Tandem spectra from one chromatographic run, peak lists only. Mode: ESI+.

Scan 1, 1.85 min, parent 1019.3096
m/z:
259.0776, 277.0883, 287.1032, 321.0793, 339.0899, 344.1311, 479.2017, 491.0857, 492.0879, 509.0960, 510.0996, 523.1924, 567.1827, 568.1848, 569.1873, 755.1981, 756.2030
Relative intensity:
3, 7, 8, 4, 6, 6, 7, 14, 3, 13, 3, 10, 100, 29, 5, 16, 7

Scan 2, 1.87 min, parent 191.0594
m/z:
91.0551, 92.0605, 97.9913, 103.0561, 120.0796, 121.9891, 124.0072, 140.0040, 142.0188, 157.0289, 158.0145, 160.0290, 162.0547, 167.0145, 176.0241, 185.0241
Relative intensity:
100, 6, 5, 7, 14, 4, 31, 7, 29, 4, 19, 32, 10, 9, 7, 7

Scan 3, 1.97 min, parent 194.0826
m/z:
91.0547, 92.0582, 107.0513, 124.0088, 135.0451, 140.0032, 142.0184, 158.0146, 160.0297, 178.0395, 185.0247
Relative intensity:
100, 7, 3, 10, 5, 9, 25, 12, 11, 4, 7

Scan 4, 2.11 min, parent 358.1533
m/z:
85.0311, 95.0134, 105.0356, 107.0498, 108.0534, 109.0660, 113.0241, 114.0675, 130.0520, 131.0345, 141.0194, 149.0621, 149.0966, 159.0293, 163.0403, 163.0759, 165.0944
Relative intensity:
8, 4, 7, 100, 6, 4, 7, 7, 6, 6, 32, 4, 6, 7, 4, 10, 5

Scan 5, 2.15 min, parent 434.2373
m/z:
97.0666, 115.0761, 130.0498, 175.0802, 176.0830, 177.0776, 192.1071
Relative intensity:
6, 14, 5, 100, 10, 4, 25

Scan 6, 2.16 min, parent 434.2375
m/z:
97.0658, 115.0764, 130.0513, 175.0802, 176.0843, 177.0777, 192.1064, 193.1122
Relative intensity:
7, 15, 8, 100, 9, 5, 27, 3

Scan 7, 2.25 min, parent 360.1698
m/z:
85.0305, 91.0560, 95.0125, 105.0336, 107.0501, 113.0241, 131.0364, 141.0189, 149.0624, 149.0956, 159.0292, 163.0748, 165.0936, 187.0751
Relative intensity:
3, 3, 3, 10, 100, 6, 4, 31, 5, 9, 4, 13, 3, 4

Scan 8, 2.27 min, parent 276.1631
m/z:
115.0565, 120.0819, 129.0709, 141.0708, 153.0709, 154.0786, 155.0868, 156.0906, 165.0712, 166.0756, 183.0828, 183.1499, 184.0865, 193.0770, 234.9535
Relative intensity:
4, 4, 5, 5, 21, 11, 100, 15, 37, 3, 36, 3, 4, 7, 5

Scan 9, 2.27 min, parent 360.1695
m/z:
85.0288, 95.0143, 105.0355, 107.0500, 108.0540, 113.0242, 131.0358, 141.0201, 149.0985, 159.0313, 163.0779, 165.0941, 173.0617, 187.0765, 203.0727, 247.0610, 275.0722
Relative intensity:
8, 4, 8, 100, 6, 10, 4, 33, 8, 9, 12, 4, 4, 5, 4, 4, 3

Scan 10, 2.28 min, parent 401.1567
m/z:
61.0429, 107.0501, 123.0439, 131.0504, 149.0606, 150.0640, 163.0747, 175.0802, 191.0704, 209.0822, 225.1176, 237.0949, 255.1042, 273.1134, 275.0456, 299.0614, 317.0702, 341.1184
Relative intensity:
11, 47, 21, 14, 100, 14, 18, 11, 20, 37, 12, 15, 21, 15, 16, 13, 26, 10

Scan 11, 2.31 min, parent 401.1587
m/z:
61.0429, 107.0496, 123.0454, 131.0504, 141.0212, 147.0441, 149.0612, 149.0971, 150.0643, 165.0929, 191.0717, 209.0834, 225.1138, 255.1045, 275.0475, 299.0613, 317.0680, 399.1294
Relative intensity:
11, 37, 10, 15, 9, 7, 100, 10, 11, 8, 15, 52, 16, 13, 8, 9, 21, 7

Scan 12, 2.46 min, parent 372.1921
m/z:
87.0471, 89.0608, 103.0404, 103.0771, 104.0444, 107.0516, 123.0466, 131.0717, 133.0882, 135.0455, 139.0772, 147.0677, 149.0619, 163.0784, 165.0942, 181.0874, 191.0944, 251.1482
Relative intensity:
8, 4, 100, 5, 4, 4, 7, 7, 7, 4, 5, 12, 13, 11, 4, 8, 6, 4

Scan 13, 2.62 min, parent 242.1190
m/z:
81.0670, 83.0633, 84.0459, 84.0828, 86.0985, 98.9783, 101.0736, 109.0682, 116.1084, 129.0688, 130.0516, 147.0787, 159.0451, 160.0320, 165.0997, 169.0781, 227.0897
Relative intensity:
3, 8, 68, 5, 7, 3, 4, 6, 7, 14, 100, 14, 4, 4, 3, 3, 7

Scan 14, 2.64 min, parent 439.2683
m/z:
84.0828, 220.1371, 221.1401
Relative intensity:
12, 100, 15

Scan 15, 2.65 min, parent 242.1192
m/z:
79.0458, 83.0634, 84.0463, 84.0830, 99.0813, 102.0578, 116.1100, 129.0687, 130.0524, 142.0185, 147.0780, 159.0428, 197.1122, 199.0007
Relative intensity:
3, 11, 56, 8, 3, 5, 7, 11, 100, 6, 12, 11, 3, 4

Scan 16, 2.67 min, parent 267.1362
m/z:
84.0466, 84.0823, 84.9617, 91.0562, 92.0589, 98.9896, 102.0578, 120.0837, 130.0520, 131.0527, 144.9942, 148.0632, 151.0500, 163.0059, 169.0589, 181.0201, 248.0990, 267.1383
Relative intensity:
60, 6, 8, 100, 6, 5, 15, 6, 65, 9, 7, 29, 10, 9, 6, 5, 6, 10

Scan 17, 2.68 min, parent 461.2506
m/z:
84.0827, 159.0441, 220.1369, 221.1416, 242.1194, 243.1235
Relative intensity:
11, 23, 100, 9, 25, 4

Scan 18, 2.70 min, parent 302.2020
m/z:
79.0565, 81.0719, 84.0829, 85.0305, 91.0562, 99.0823, 109.0650, 129.0780, 130.0544, 138.0580, 141.0210, 144.1042, 145.0524, 170.0299, 182.0508, 229.0428, 243.1252, 302.2039
Relative intensity:
11, 100, 10, 25, 17, 86, 5, 5, 10, 13, 16, 21, 6, 12, 8, 6, 12, 75

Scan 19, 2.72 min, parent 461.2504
m/z:
84.0827, 106.0645, 159.0444, 160.0461, 182.0522, 199.0791, 208.0318, 220.1368, 221.1392, 241.1071, 242.1197, 243.1232, 285.1368
Relative intensity:
10, 5, 41, 3, 5, 10, 5, 100, 9, 3, 38, 6, 5

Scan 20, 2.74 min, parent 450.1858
m/z:
153.0718, 181.0672, 199.0786, 200.0817, 213.0942, 214.0980, 220.1365
Relative intensity:
4, 7, 100, 14, 57, 8, 10

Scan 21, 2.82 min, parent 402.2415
m/z:
87.0460, 89.0618, 103.0407, 104.0446, 131.0716, 133.0879, 147.0677, 175.0985, 177.1147, 181.0782, 199.0897, 200.0928, 209.0745, 210.0777, 225.1129, 227.0854, 228.0891
Relative intensity:
9, 15, 47, 4, 5, 19, 6, 4, 8, 12, 59, 5, 22, 3, 6, 100, 10

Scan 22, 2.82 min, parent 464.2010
m/z:
181.0674, 199.0787, 200.0822, 213.0947, 214.0982
Relative intensity:
4, 30, 4, 100, 16

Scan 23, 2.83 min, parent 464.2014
m/z:
181.0676, 199.0788, 213.0947, 214.0980
Relative intensity:
4, 11, 100, 16

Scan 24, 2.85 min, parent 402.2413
m/z:
87.0454, 89.0618, 103.0410, 104.0444, 131.0723, 133.0881, 147.0694, 150.0926, 175.0997, 177.1150, 181.0798, 199.0901, 200.0941, 209.0743, 225.1131, 227.0858, 228.0891, 259.0900
Relative intensity:
12, 22, 63, 5, 8, 23, 7, 4, 4, 11, 13, 56, 5, 21, 7, 100, 12, 5

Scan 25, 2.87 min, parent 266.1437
m/z:
91.0558, 95.0875, 98.0622, 116.0726, 121.0664, 128.0644, 129.0718, 130.0750, 143.0877, 144.0913, 155.0631, 155.0878, 161.1000, 171.0837, 172.0876, 188.1109, 189.0946
Relative intensity:
4, 3, 57, 31, 4, 25, 97, 10, 100, 10, 4, 5, 5, 45, 4, 4, 6

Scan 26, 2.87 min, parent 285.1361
m/z:
84.0470, 94.0431, 107.0489, 109.0668, 130.0509, 137.0605, 181.0542, 189.0461, 199.0660, 207.0568, 213.0912, 217.0768, 223.0964, 225.1107, 235.0902, 259.0910, 283.1197, 285.1349
Relative intensity:
12, 6, 18, 70, 26, 17, 5, 6, 14, 9, 6, 20, 6, 6, 26, 8, 13, 100

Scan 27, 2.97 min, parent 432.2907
m/z:
85.0306, 87.0452, 89.0620, 133.0885, 134.0921, 144.1047, 165.0737, 177.1163, 183.0839, 184.0871, 193.0794, 221.1418, 251.1332, 255.0708, 257.0845, 359.1207, 360.1238, 415.2635
Relative intensity:
6, 4, 55, 66, 6, 4, 3, 21, 100, 11, 6, 4, 5, 18, 4, 32, 4, 9

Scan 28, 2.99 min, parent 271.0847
m/z:
83.0879, 85.0307, 86.0339, 129.0935, 130.0531, 144.1047, 193.0858, 213.0479, 213.1170, 221.0481, 225.0805, 231.0592, 249.0729, 271.0857
Relative intensity:
12, 100, 5, 5, 7, 11, 4, 5, 35, 5, 3, 8, 3, 5

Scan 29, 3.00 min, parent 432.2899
m/z:
85.0308, 89.0616, 130.0889, 133.0884, 144.1041, 165.0731, 177.1163, 183.0840, 184.0875, 193.0798, 251.1321, 255.0705, 257.0860, 359.1210, 415.2631
Relative intensity:
6, 25, 3, 27, 4, 4, 9, 100, 10, 6, 7, 5, 6, 27, 4

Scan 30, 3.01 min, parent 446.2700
m/z:
87.0463, 89.0617, 103.0409, 121.0886, 131.0734, 133.0879, 147.0678, 148.0454, 175.1011, 177.1157, 183.0839, 184.0877, 213.0958, 271.0845, 273.1743, 359.1208, 393.2181, 429.2416
Relative intensity:
23, 40, 100, 6, 10, 50, 15, 6, 13, 17, 60, 7, 52, 14, 15, 22, 9, 7

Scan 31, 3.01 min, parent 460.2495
m/z:
87.0465, 89.0616, 103.0411, 103.0779, 104.0444, 131.0721, 133.0883, 147.0681, 163.1001, 183.0840, 191.0948, 199.0799, 207.1259, 235.1212, 241.1095, 285.0819, 286.0859, 407.1985
Relative intensity:
7, 7, 100, 7, 6, 7, 12, 16, 7, 8, 5, 4, 5, 6, 7, 23, 4, 11

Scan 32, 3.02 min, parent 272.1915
m/z:
83.0878, 85.0307, 86.0341, 129.0928, 144.1048, 153.0730, 181.0691, 199.0794, 213.1165, 272.1917
Relative intensity:
9, 100, 4, 4, 10, 4, 4, 11, 24, 25

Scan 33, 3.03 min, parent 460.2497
m/z:
87.0462, 89.0621, 103.0412, 103.0770, 104.0438, 131.0731, 133.0889, 147.0681, 163.0998, 183.0835, 191.0953, 207.1267, 235.1214, 239.0942, 241.1073, 285.0816, 286.0863, 407.1985
Relative intensity:
8, 6, 100, 6, 5, 6, 10, 15, 5, 8, 6, 4, 5, 5, 4, 25, 4, 11

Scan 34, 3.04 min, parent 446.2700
m/z:
103.0412, 148.0452, 165.0738, 183.0840, 184.0875, 193.0798, 213.0951, 273.1723, 359.1206, 360.1230
Relative intensity:
7, 4, 4, 100, 11, 5, 11, 11, 31, 3

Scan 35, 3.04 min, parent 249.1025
m/z:
68.9991, 105.0722, 111.0096, 112.0128, 115.0417, 120.0814, 129.0210, 133.0528, 139.0052, 140.0081, 157.0175, 157.0532, 159.0842, 172.1137, 185.0469
Relative intensity:
8, 5, 51, 3, 7, 6, 8, 8, 100, 6, 16, 21, 4, 3, 5

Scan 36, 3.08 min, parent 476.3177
m/z:
89.0619, 90.0649, 133.0883, 134.0921, 175.0999, 177.1155, 178.1181, 213.0952, 216.1262, 221.1413, 459.2895, 460.2941
Relative intensity:
65, 4, 100, 8, 4, 42, 4, 7, 3, 6, 15, 5

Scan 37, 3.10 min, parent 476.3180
m/z:
87.0461, 89.0619, 90.0646, 133.0884, 134.0922, 177.1158, 213.0952, 214.0987, 221.1428, 271.0858, 389.1328, 390.1342, 459.2900
Relative intensity:
4, 48, 3, 67, 4, 26, 100, 11, 4, 4, 20, 3, 9

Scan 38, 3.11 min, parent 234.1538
m/z:
84.0831, 85.0864, 129.0721, 174.1315, 234.1539
Relative intensity:
100, 4, 5, 11, 16

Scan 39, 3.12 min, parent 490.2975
m/z:
87.0455, 89.0618, 103.0411, 131.0722, 133.0885, 147.0681, 175.1000, 177.1154, 187.1158, 213.0959, 231.1064, 234.1533, 243.1076, 259.1013, 277.1128, 278.1157, 317.1054, 437.2457
Relative intensity:
17, 40, 100, 13, 66, 18, 10, 32, 29, 13, 54, 18, 11, 14, 81, 12, 14, 12

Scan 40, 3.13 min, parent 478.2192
m/z:
213.0956, 214.0989, 389.1326, 390.1361
Relative intensity:
100, 17, 20, 4

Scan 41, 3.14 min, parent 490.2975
m/z:
87.0459, 89.0618, 103.0413, 131.0726, 133.0889, 147.0692, 175.1020, 177.1160, 187.1158, 231.1064, 232.1093, 234.1536, 259.1021, 277.1127, 278.1170, 317.1082, 437.2443, 473.2705
Relative intensity:
11, 35, 100, 13, 48, 16, 8, 23, 25, 44, 9, 17, 14, 59, 13, 10, 9, 9

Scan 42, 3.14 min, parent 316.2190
m/z:
81.0722, 85.0312, 95.0875, 99.0830, 105.0348, 127.1143, 128.1167, 130.0542, 130.0681, 142.0346, 144.1035, 149.0632, 155.1098, 157.0541, 159.0958, 188.0723, 257.1429, 316.2195
Relative intensity:
3, 42, 6, 4, 7, 100, 5, 4, 4, 3, 9, 30, 50, 18, 4, 5, 6, 28

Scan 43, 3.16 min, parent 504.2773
m/z:
87.0471, 89.0618, 103.0413, 103.0768, 104.0436, 109.1038, 127.1146, 131.0725, 133.0878, 147.0680, 177.1153, 191.0954, 234.1535, 235.1228, 235.1584, 243.1072, 291.1370, 451.2252
Relative intensity:
8, 6, 100, 11, 5, 7, 7, 7, 9, 20, 5, 6, 28, 6, 7, 11, 9, 8

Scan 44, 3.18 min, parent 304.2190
m/z:
83.0883, 85.0307, 86.0342, 97.1044, 103.0414, 125.0989, 144.1049, 145.0517, 188.0721, 227.1322, 245.1449, 304.2187
Relative intensity:
5, 100, 3, 3, 4, 7, 20, 15, 3, 9, 4, 45

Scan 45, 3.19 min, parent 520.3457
m/z:
87.0463, 89.0620, 90.0657, 131.0722, 133.0884, 134.0914, 175.0992, 177.1157, 178.1194, 203.0741, 221.1423, 265.1698, 503.3188, 504.3218
Relative intensity:
4, 57, 3, 4, 100, 6, 3, 42, 3, 4, 7, 3, 19, 5

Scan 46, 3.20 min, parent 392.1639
m/z:
107.0876, 119.0883, 135.0830, 137.0990, 163.0792, 164.0810, 175.1143, 181.0899, 182.0937, 183.1056, 193.1280, 199.0997, 201.1169, 229.0374, 235.1250, 272.0783, 333.1952, 390.2572
Relative intensity:
17, 12, 23, 17, 100, 12, 5, 49, 6, 7, 5, 6, 10, 6, 15, 6, 6, 11

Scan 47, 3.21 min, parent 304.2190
m/z:
83.0880, 85.0308, 86.0342, 97.1032, 103.0411, 125.0988, 144.1047, 145.0525, 227.1332, 245.1441, 304.2190
Relative intensity:
4, 100, 3, 3, 4, 7, 16, 10, 7, 4, 38

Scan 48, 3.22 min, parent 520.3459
m/z:
87.0461, 89.0622, 90.0659, 131.0730, 133.0888, 134.0916, 175.1007, 177.1156, 178.1200, 197.0850, 203.0748, 221.1433, 503.3185, 504.3224
Relative intensity:
4, 54, 4, 4, 100, 8, 3, 41, 4, 3, 8, 7, 17, 5

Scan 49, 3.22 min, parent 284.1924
m/z:
85.0307, 86.0321, 86.9919, 91.0565, 93.0723, 95.0879, 119.0889, 122.0293, 123.0832, 144.1057, 197.0858, 199.0700, 225.1150, 284.1926
Relative intensity:
100, 3, 3, 19, 4, 25, 4, 5, 5, 13, 6, 4, 7, 16

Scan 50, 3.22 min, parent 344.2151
m/z:
85.0308, 91.0564, 95.0879, 103.0425, 105.0718, 109.1033, 119.0880, 123.0829, 137.0992, 138.1011, 144.1049, 147.0838, 165.0947, 239.1332, 240.1376, 267.1287, 285.1400, 344.2151
Relative intensity:
76, 8, 50, 8, 8, 22, 54, 8, 63, 7, 25, 58, 65, 59, 8, 13, 12, 100

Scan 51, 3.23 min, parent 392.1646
m/z:
107.0862, 109.1029, 119.0879, 135.0819, 137.0988, 155.1098, 163.0785, 164.0841, 165.0935, 175.1160, 181.0894, 183.1055, 201.1152, 229.0356, 235.0782, 235.1221, 236.0810, 333.1970
Relative intensity:
5, 4, 10, 10, 19, 5, 38, 4, 9, 3, 19, 10, 6, 4, 100, 6, 13, 5

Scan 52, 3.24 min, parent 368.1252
m/z:
153.0731, 181.0682, 213.0956, 214.0990
Relative intensity:
8, 11, 100, 12

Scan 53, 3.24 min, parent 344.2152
m/z:
85.0308, 91.0570, 93.0720, 95.0877, 109.1041, 119.0878, 123.0829, 137.0987, 144.1052, 147.0837, 155.1112, 165.0941, 185.0855, 239.1332, 240.1370, 267.1287, 285.1401, 344.2153
Relative intensity:
90, 8, 6, 65, 21, 51, 8, 62, 27, 59, 9, 59, 7, 78, 10, 14, 18, 100

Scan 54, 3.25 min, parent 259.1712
m/z:
83.0626, 84.0466, 95.0879, 101.0739, 129.0685, 130.0527, 130.1250, 131.0556, 147.0797
Relative intensity:
5, 31, 19, 6, 9, 100, 9, 5, 15

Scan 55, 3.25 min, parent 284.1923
m/z:
85.0306, 86.0349, 91.0566, 93.0719, 95.0878, 119.0868, 122.0303, 123.0821, 129.0767, 134.0994, 144.1051, 197.0832, 199.0654, 211.0695, 215.1292, 217.0764, 225.1169, 284.1915
Relative intensity:
100, 5, 12, 4, 22, 5, 3, 7, 3, 3, 15, 5, 5, 3, 4, 5, 11, 15

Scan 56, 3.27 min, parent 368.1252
m/z:
153.0731, 181.0686, 213.0957, 214.0989
Relative intensity:
8, 11, 100, 13

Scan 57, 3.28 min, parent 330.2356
m/z:
81.0723, 85.0307, 86.0341, 105.0358, 107.0879, 109.1036, 123.1196, 130.0533, 133.1043, 139.1140, 141.1289, 144.1047, 149.0626, 151.1123, 157.0526, 253.1499, 328.2191, 330.2347
Relative intensity:
9, 100, 7, 12, 5, 12, 27, 6, 9, 5, 13, 19, 47, 9, 13, 13, 4, 43

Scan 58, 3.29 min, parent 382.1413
m/z:
90.0937, 153.0731, 181.0682, 213.0958, 214.0990
Relative intensity:
3, 8, 11, 100, 13

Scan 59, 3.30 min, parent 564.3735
m/z:
87.0468, 89.0619, 131.0517, 131.0733, 133.0887, 134.0922, 175.1008, 177.1163, 178.1181, 221.1430, 265.1694, 547.3458, 548.3489, 564.3729
Relative intensity:
5, 54, 3, 5, 100, 9, 5, 37, 4, 7, 3, 22, 7, 4

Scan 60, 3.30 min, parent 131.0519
m/z:
77.0422, 78.0461, 91.0589, 95.0515, 102.0479, 103.0567, 104.0605, 105.0469, 106.0495, 115.0580, 129.0476
Relative intensity:
36, 5, 6, 46, 14, 86, 9, 100, 12, 5, 7

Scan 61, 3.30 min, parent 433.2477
m/z:
85.0307, 90.0941, 109.1032, 122.0294, 123.1190, 130.0887, 144.1050, 151.1150, 169.1266, 183.0839, 205.0670, 211.0682, 229.0791, 253.1490, 254.1530, 256.1608, 298.2084, 433.2478
Relative intensity:
46, 7, 8, 6, 8, 23, 26, 24, 17, 33, 8, 7, 9, 68, 10, 14, 9, 100

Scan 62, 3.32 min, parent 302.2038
m/z:
85.0307, 91.0566, 99.0830, 105.0716, 117.0723, 119.0879, 129.0748, 133.1041, 141.0952, 143.0882, 144.1051, 145.0547, 147.0836, 161.0995, 162.1147, 189.0958, 213.0956, 302.2032
Relative intensity:
100, 14, 24, 20, 9, 34, 9, 11, 8, 18, 41, 14, 25, 40, 16, 13, 20, 65

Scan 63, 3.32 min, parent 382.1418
m/z:
153.0732, 181.0691, 213.0958, 214.0992
Relative intensity:
7, 11, 100, 14

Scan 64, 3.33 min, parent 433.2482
m/z:
85.0311, 90.0932, 109.1039, 123.1197, 130.0888, 144.1053, 148.1004, 151.1147, 169.1258, 183.0842, 184.0880, 205.0660, 253.1494, 254.1528, 256.0999, 256.1610, 298.2085, 433.2475
Relative intensity:
51, 8, 9, 10, 28, 31, 9, 26, 18, 43, 8, 17, 68, 12, 12, 17, 9, 100

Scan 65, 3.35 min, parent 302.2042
m/z:
71.0895, 85.0307, 99.0834, 105.0727, 117.0732, 119.0879, 131.0871, 133.1053, 143.0883, 144.1051, 145.0542, 147.0836, 161.1006, 162.1161, 170.0658, 189.0972, 243.1264, 302.2037
Relative intensity:
12, 76, 43, 20, 13, 24, 12, 15, 16, 53, 19, 29, 46, 18, 14, 9, 12, 100

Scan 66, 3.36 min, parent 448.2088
m/z:
85.0307, 90.0941, 113.0278, 130.0523, 147.0799, 154.0206, 170.0643, 172.0327, 183.0847, 184.0887, 219.1463, 221.1574, 243.0969, 245.1023, 269.1450, 286.2086, 308.0891, 448.2048
Relative intensity:
5, 19, 5, 12, 6, 5, 44, 6, 100, 20, 4, 6, 7, 4, 5, 12, 7, 4

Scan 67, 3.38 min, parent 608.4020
m/z:
87.0467, 89.0621, 131.0730, 133.0890, 134.0935, 170.0635, 175.1017, 177.1162, 178.1185, 221.1437, 265.1705, 353.2279, 591.3748, 592.3784, 608.4020
Relative intensity:
5, 55, 5, 100, 7, 11, 5, 46, 4, 8, 4, 3, 23, 8, 10

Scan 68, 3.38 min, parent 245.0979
m/z:
115.0567, 142.0680, 170.0640, 171.0675
Relative intensity:
21, 22, 100, 9

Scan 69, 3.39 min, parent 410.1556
m/z:
98.0624, 135.1202, 143.0900, 146.1016, 153.1315, 160.1145, 188.1114, 189.1137, 199.0816, 216.1072, 234.1179, 235.1204
Relative intensity:
23, 3, 4, 3, 4, 3, 100, 15, 3, 4, 93, 12

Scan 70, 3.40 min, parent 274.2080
m/z:
85.0311, 90.0938, 153.0733, 155.0893, 165.0738, 181.0695, 183.0848, 184.0881, 193.0805
Relative intensity:
7, 5, 4, 9, 17, 3, 100, 15, 6

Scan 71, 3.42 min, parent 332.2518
m/z:
81.0726, 85.0311, 86.0332, 97.0660, 105.0359, 107.0881, 109.1034, 123.1199, 133.1033, 135.1205, 144.1053, 149.0633, 150.0660, 153.1312, 255.1656, 330.2336, 330.2723, 332.2526
Relative intensity:
4, 100, 4, 4, 10, 6, 5, 19, 5, 18, 18, 41, 4, 17, 35, 11, 5, 61

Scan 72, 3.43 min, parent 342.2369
m/z:
81.0722, 85.0309, 93.0726, 95.0882, 105.0718, 107.0884, 109.1041, 119.0873, 121.1042, 123.0827, 135.1201, 139.1152, 144.1059, 145.1044, 153.1313, 163.1155, 181.1268, 342.2371
Relative intensity:
10, 89, 14, 53, 6, 11, 4, 9, 30, 14, 38, 27, 27, 29, 16, 33, 18, 100

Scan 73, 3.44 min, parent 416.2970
m/z:
89.0624, 117.0942, 120.0840, 133.0892, 161.0500, 166.0916, 176.1132, 177.1171, 189.0466, 199.0768, 205.0908, 221.1373, 235.0801, 249.1299, 251.1132, 267.1419, 277.1044, 399.2677
Relative intensity:
59, 68, 100, 50, 35, 31, 45, 23, 26, 16, 15, 34, 13, 14, 16, 23, 18, 13

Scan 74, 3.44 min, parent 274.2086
m/z:
85.0312, 90.0938, 153.0738, 155.0893, 165.0742, 166.0778, 181.0697, 183.0850, 184.0881, 193.0806
Relative intensity:
4, 6, 5, 9, 18, 3, 4, 100, 13, 6

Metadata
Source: Homo sapiens
MS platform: impact
Clinical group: type 1 diabetes
Material: Urine
Method: C18 RP-UHPLC, positive mode, Bruker Maxis Impact
Project: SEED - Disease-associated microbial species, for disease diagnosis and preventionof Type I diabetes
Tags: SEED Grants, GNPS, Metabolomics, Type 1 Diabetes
